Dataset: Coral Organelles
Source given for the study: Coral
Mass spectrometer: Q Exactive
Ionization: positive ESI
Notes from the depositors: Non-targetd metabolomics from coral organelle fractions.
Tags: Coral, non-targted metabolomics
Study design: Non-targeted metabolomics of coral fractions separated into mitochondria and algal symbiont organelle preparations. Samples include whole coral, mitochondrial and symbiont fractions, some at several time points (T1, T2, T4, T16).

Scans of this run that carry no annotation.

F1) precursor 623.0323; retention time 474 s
STRONG at m/z 331.952 351.962 393.971 413.976 415.970 455.987 475.992 477.987 540.008 541.007 558.015 623.033.
WEAK at m/z 204.971 267.941 269.935 287.946 289.943 290.929 291.939 309.949 311.949 329.959 333.948 349.962 353.956 373.964 391.971 395.967 411.979 414.965 457.986 478.993 559.024.

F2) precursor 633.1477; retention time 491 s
STRONG at m/z 299.059 357.063 633.147.
WEAK at m/z 118.972 137.135 179.086 189.080 225.053 242.855 281.061 287.000 295.118 296.136 300.054 301.058 302.047 353.190 355.066 356.063 358.062 362.021 372.208 374.252 378.213 411.111 447.368 574.091.

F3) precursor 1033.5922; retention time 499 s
STRONG at m/z 731.365 1033.593.
WEAK at m/z 105.071 106.954 190.907 243.087 305.982 310.972 382.830 385.272 414.992 621.712 650.700 697.167 705.343.

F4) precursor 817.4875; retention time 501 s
STRONG at m/z 515.259 543.289 817.483.
WEAK at m/z 95.085 97.033 103.042 105.072 109.100 119.083 127.034 131.086 133.101 137.098 143.086 155.066 159.116 177.090 184.073 185.040 185.134 189.129 190.020 203.051 206.022 230.141 243.080 263.804 331.221 332.242 359.250 480.191 493.279 516.263 517.255 544.291 545.297.

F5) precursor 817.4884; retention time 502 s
STRONG at m/z 515.263 543.293 544.295 817.486.
WEAK at m/z 101.023 109.107 119.082 127.040 131.084 133.053 133.103 135.117 145.055 147.115 184.072 185.038 185.132 197.119 201.171 236.165 239.182 243.083 267.216 297.180 298.088 307.201 331.245 359.261 515.182 516.263 517.263 522.260 543.227 545.302 655.427 656.426.

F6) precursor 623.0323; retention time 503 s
STRONG at m/z 331.952 393.967 413.974 415.970 455.988 475.995 477.988 540.006 558.017 623.032.
WEAK at m/z 125.991 245.937 269.934 274.931 287.945 289.942 290.000 309.945 333.948 349.964 351.959 352.945 353.957 373.966 391.973 395.961 416.963 457.982 478.990 541.004 559.018.

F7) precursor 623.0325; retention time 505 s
STRONG at m/z 351.956 393.970 413.979 455.987 475.992 477.989 540.006 541.007 558.018 623.032.
WEAK at m/z 125.990 168.001 287.944 289.942 290.007 290.926 291.938 311.949 329.958 331.951 333.948 349.961 353.953 371.969 395.967 411.986 415.976 457.982 478.990 559.016.

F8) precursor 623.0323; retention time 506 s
STRONG at m/z 331.953 351.958 393.970 413.978 415.970 455.987 475.994 477.988 540.005 541.006 558.018 623.032.
WEAK at m/z 125.991 247.934 248.980 269.937 274.931 287.947 289.943 290.930 291.936 311.946 329.960 352.948 353.954 354.937 373.963 394.970 411.984 457.978 478.983.

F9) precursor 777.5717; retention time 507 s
STRONG at m/z 184.069 777.570.
WEAK at m/z 104.110 140.068 153.056 175.148 193.169 201.164 230.128 242.850 257.179 294.080 303.021 311.010 311.139 322.243 343.227 346.799 354.274 360.322 413.264 513.239 557.998 609.166 632.390 774.581 775.467 775.555.

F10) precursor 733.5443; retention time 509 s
STRONG at m/z 733.544.
WEAK at m/z 119.087 163.907 179.068 184.073 267.111 273.143 285.814 311.105 314.786 368.131 369.250 387.024 393.300 396.325 417.722 462.339 538.232 565.492 569.048 728.563 731.504.

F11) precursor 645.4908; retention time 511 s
STRONG at m/z 645.489.
WEAK at m/z 185.083 190.905 205.127 233.145 283.191 284.814 346.787 392.310 492.323 555.554 563.183 643.382.

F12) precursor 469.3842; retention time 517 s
STRONG at m/z 469.384.
WEAK at m/z 132.989 177.000 190.908 270.241 417.286.

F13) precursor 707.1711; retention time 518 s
STRONG at m/z 357.065 707.166.
WEAK at m/z 150.040 167.052 223.060 224.069 225.061 226.033 226.066 227.037 228.033 283.048 284.053 284.808 285.008 286.004 287.006 287.999 299.056 300.059 301.028 301.061 341.007 342.017 355.056 356.071 358.059 359.023 360.032 361.025 372.106 373.099 375.084 429.092 430.092 431.080.

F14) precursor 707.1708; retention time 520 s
STRONG at m/z 707.164.
WEAK at m/z 193.084 223.214 226.947 277.129 286.022 356.073 359.029 361.195 363.041 423.139 491.136 495.267 516.934 634.192 705.576.

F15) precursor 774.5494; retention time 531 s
STRONG at m/z 104.107 284.812 774.553.
WEAK at m/z 178.909 184.071 222.856 230.248 271.099 295.062 296.302 297.043 297.130 297.166 311.260 326.046 355.071 381.301 441.284 499.265 551.398 613.461 714.307.

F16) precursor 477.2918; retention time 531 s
STRONG at m/z 147.118 253.042 254.043 309.103 365.166.
WEAK at m/z 177.009 252.987 271.049 310.111 366.174.

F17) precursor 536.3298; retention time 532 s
STRONG at m/z 253.042 254.049 282.280 309.102 310.111 327.120 365.164 366.170 421.227.
WEAK at m/z 109.103 123.092 147.115 152.061 153.071 178.020 225.042 227.090 271.062 281.298 283.247 283.286 327.060 328.118 336.772 336.801 350.122 351.131 355.075 363.174 367.166 381.805 383.172 384.196 406.194 499.200 499.270.

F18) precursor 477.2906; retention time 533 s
STRONG at m/z 147.116 253.042 309.102 310.111 365.168.
WEAK at m/z 105.071 119.086 121.104 125.069 133.103 135.116 137.097 137.132 148.113 149.100 151.112 164.122 177.011 180.146 251.051 254.049 255.036 265.152 267.082 267.133 284.825 361.789 363.166 365.122 366.189 443.279 461.259.

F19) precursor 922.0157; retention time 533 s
STRONG at m/z 190.903 284.817 922.003.
WEAK at m/z 203.168 231.261 270.245 286.147 337.204 342.780 437.875 439.339 495.985 651.482 661.485 677.966 678.012.

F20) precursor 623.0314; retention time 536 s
STRONG at m/z 289.943 393.970 413.976 415.970 455.985 475.993 477.989 540.007 558.016 623.032.
WEAK at m/z 287.947 290.925 291.941 292.922 331.953 333.950 351.960 353.952 354.938 373.963 414.964 457.986 478.987 541.010 559.015.

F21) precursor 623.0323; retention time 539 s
STRONG at m/z 289.941 331.952 351.961 353.951 393.969 413.975 415.973 455.987 475.994 477.989 540.005 541.008 558.016 623.031.
WEAK at m/z 204.974 247.934 269.934 287.947 290.928 291.935 311.949 329.958 333.946 349.963 352.945 371.972 373.967 391.976 395.960 411.981 416.961 457.982 476.993 478.986 494.001 559.016.

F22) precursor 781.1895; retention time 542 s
STRONG at m/z 355.069 357.068 781.186.
WEAK at m/z 149.049 167.054 169.060 184.067 223.064 224.067 225.052 239.094 281.047 284.036 285.010 286.014 287.013 288.006 297.084 299.063 300.062 301.059 302.065 343.010 356.065 358.068 359.025 360.020 361.026 371.094 372.113 373.093 416.032 418.029 429.084 431.091 446.122.

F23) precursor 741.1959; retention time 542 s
STRONG at m/z 149.045 167.054 225.044 239.092 240.094 281.049 299.059 300.063 344.973 355.065 359.029 360.026 415.037.
WEAK at m/z 147.065 151.043 169.055 221.086 226.038 241.086 282.041 283.047 285.008 301.059 326.960 341.018 342.021 342.991 343.015 345.975 357.065 361.027 363.986 416.037 417.034 429.085 431.082.

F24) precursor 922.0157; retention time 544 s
STRONG at m/z 190.903 284.810 922.015.
WEAK at m/z 118.969 123.052 154.079 161.018 162.901 231.056 237.115 247.104 267.124 302.035 302.991 371.946 406.305 442.214 498.971 547.439 556.983 567.291.

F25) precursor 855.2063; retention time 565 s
STRONG at m/z 167.056 190.899 285.004 299.058 301.056 355.072 356.068 357.070 359.025 855.210.
WEAK at m/z 149.045 168.051 190.870 190.986 223.061 223.094 224.064 226.047 239.092 241.099 286.013 287.009 300.063 342.010 344.972 358.067 360.029 361.023 362.024 371.097 372.104 373.091 374.076 429.083 430.075 433.085.

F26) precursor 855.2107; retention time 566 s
STRONG at m/z 285.008 299.061 300.062 301.059 355.072 356.076 357.069 359.031 361.025 855.214.
WEAK at m/z 107.956 168.053 190.903 191.902 223.061 224.062 225.045 226.060 284.037 287.004 288.002 302.065 303.057 351.168 358.068 360.024 362.025 371.100 372.096 373.107 375.088 429.079 430.094 431.060 431.098 689.385.

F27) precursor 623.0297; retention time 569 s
STRONG at m/z 393.969 413.973 415.970 455.990 475.988 477.988 540.004 558.017 623.032.
WEAK at m/z 125.989 168.001 204.974 245.932 248.980 287.945 289.941 290.929 309.947 311.946 329.952 331.950 333.949 349.963 351.955 352.940 353.955 373.961 391.979 395.959 456.992 457.977 476.997 478.985 541.015 542.009 559.013.

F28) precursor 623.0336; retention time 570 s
STRONG at m/z 287.945 289.943 331.953 351.958 393.968 413.978 415.973 455.986 457.980 475.994 477.986 540.005 541.003 558.014 623.032.
WEAK at m/z 125.991 245.933 247.937 269.932 290.005 290.926 292.925 309.951 311.948 329.955 333.945 373.963 391.967 395.969 411.980 416.958 476.998 478.984 494.008 539.929 559.013.

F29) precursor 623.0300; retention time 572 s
STRONG at m/z 331.951 393.967 413.974 415.969 455.986 475.993 477.986 540.002 558.012 623.029.
WEAK at m/z 125.987 168.001 182.966 204.969 245.933 268.926 269.935 274.925 287.947 289.942 291.935 292.923 329.956 332.939 349.963 351.955 353.946 371.964 373.963 395.961 414.966 416.956 457.985 478.984 541.012 559.017.

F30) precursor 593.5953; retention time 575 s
STRONG at m/z 309.327 310.307 311.314 327.333.
WEAK at m/z 328.346.

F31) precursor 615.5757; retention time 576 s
STRONG at m/z 615.578.
WEAK at m/z 101.028 184.886 218.927 284.129 285.786 308.998 312.749 317.091 357.157 366.138 375.163 377.070 379.099 556.336.

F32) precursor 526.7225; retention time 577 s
STRONG at m/z 135.974 162.997 169.086 182.090 184.886 190.903 196.867 231.096 255.105 288.259 330.098 362.115 391.068.

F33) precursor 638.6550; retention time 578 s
STRONG at m/z 309.320 310.310 311.309 327.341 328.341.
WEAK at m/z 165.925 177.086 183.917 189.026 190.900 251.149 260.937 263.128 266.110 267.110 280.092 283.272 311.163 327.285 446.028 579.167 593.599 635.545.

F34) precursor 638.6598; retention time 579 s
STRONG at m/z 309.328 310.310 311.315 327.333 593.592.
WEAK at m/z 162.104 165.014 190.902 223.095 225.218 242.847 251.105 265.859 273.958 283.109 287.174 292.099 299.068 301.072 312.314 328.302 329.200 361.024 469.096 473.005 594.597 619.386 635.322.

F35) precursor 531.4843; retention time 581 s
STRONG at m/z 531.481.
WEAK at m/z 98.071 107.970 108.091 111.079 119.003 184.982 191.071 193.060 213.064 237.065 241.038 271.765 283.061 285.077 296.886 301.179 302.814 354.818 363.124 369.222 388.999 402.839 403.212 424.815.

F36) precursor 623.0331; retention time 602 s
STRONG at m/z 331.950 393.965 411.977 455.988 475.993 477.984 540.004 541.003 558.020 623.032.
WEAK at m/z 202.975 204.971 250.913 268.979 269.936 290.924 290.942 291.936 292.921 311.948 324.237 333.930 349.964 351.960 373.964 391.973 395.971 413.983 415.926 415.981 457.979 476.999 493.993 520.004 542.006 602.005.

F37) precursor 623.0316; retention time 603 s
STRONG at m/z 290.922 291.940 331.955 351.955 353.965 393.968 395.970 413.972 415.969 455.986 457.978 475.988 477.991 540.002 541.002 558.017 623.033.
WEAK at m/z 185.952 245.934 247.932 248.978 267.938 269.933 274.936 289.941 290.898 292.918 309.962 329.959 332.946 333.957 349.961 373.968 411.980 416.957 478.983.

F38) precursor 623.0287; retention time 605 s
STRONG at m/z 158.962 204.972 287.942 331.958 393.973 413.979 415.969 455.989 475.989 477.992 540.001 541.010 558.013 623.032.
WEAK at m/z 135.007 191.963 208.963 247.931 248.983 258.821 267.931 274.935 285.952 309.945 311.940 329.955 352.956 353.957 367.884 373.965 416.952 457.978 478.981 496.002 539.930 559.023.

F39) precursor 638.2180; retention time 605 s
STRONG at m/z 129.986 145.007 180.983 189.047 206.061 238.261 246.995 251.086 271.117 287.992 303.861 310.316 315.189 327.302 328.148 341.192 343.813 353.160 355.890 396.230 405.294 420.198 459.175 509.270 636.424.

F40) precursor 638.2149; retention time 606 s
STRONG at m/z 99.103 106.966 119.087 131.992 132.987 135.971 137.094 169.050 173.051 175.043 214.968 223.129 226.950 228.999 232.961 236.920 236.983 244.982 245.948 257.997 259.103 266.831 279.111 303.029 303.944 349.088 418.990 450.123 475.303 549.277 635.456 636.391 636.442.
